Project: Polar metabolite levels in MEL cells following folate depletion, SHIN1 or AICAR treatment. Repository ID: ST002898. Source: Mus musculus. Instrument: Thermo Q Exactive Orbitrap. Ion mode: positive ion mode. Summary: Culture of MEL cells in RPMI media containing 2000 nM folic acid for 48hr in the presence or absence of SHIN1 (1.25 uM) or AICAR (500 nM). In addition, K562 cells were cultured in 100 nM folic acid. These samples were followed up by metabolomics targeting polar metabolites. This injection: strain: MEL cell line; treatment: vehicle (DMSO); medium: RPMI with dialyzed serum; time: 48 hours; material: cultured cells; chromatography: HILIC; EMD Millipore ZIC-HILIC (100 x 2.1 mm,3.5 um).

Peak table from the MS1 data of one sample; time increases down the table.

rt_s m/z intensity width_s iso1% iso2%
214 193.022 4.9e5 7 - -
214 432.104 4.4e5 16 - -
214 525.138 4.2e5 13 - -
214 214.083 4.0e5 10 - -
214 225.049 3.8e5 11 - -
214 579.202 3.5e5 6 - -
214 271.116 3.2e5 3 - -
214 397.114 3.1e5 16 - -
214 379.087 3.0e5 7 - -
214 381.086 2.9e5 11 - -
214 352.088 2.9e5 11 - -
214 244.101 2.7e5 6 - -
214 144.029 2.4e5 7 - -
215 353.125 1.8e6 9 - -
215 186.089 1.5e6 18 - -
215 170.064 1.2e6 16 - -
215 371.126 6.9e5 11 25 -
215 512.160 6.1e5 7 - -
215 283.093 5.5e5 26 28 -
215 359.076 5.5e5 10 - -
215 455.195 5.1e5 10 - -
215 91.716 4.3e5 7 - -
215 458.094 3.9e5 10 - -
215 414.105 3.1e5 9 - -
215 377.163 2.9e5 13 - -
215 429.149 5.7e5 9 - -
215 319.084 5.6e5 13 31 -
216 272.113 1.7e6 13 16 -
216 317.050 1.1e6 23 - -
216 189.059 8.1e5 13 - -
216 174.040 3.5e5 7 - -
216 297.108 2.9e5 9 - -
216 353.108 2.6e5 7 - -
216 273.065 2.5e5 4 - -
218 96.064 1.5e6 7 - -
218 114.077 1.1e6 14 - -
218 82.053 6.9e5 16 - -
218 188.092 3.6e5 16 - -
218 298.109 3.3e5 7 - -
218 268.104 3.3e5 3 - -
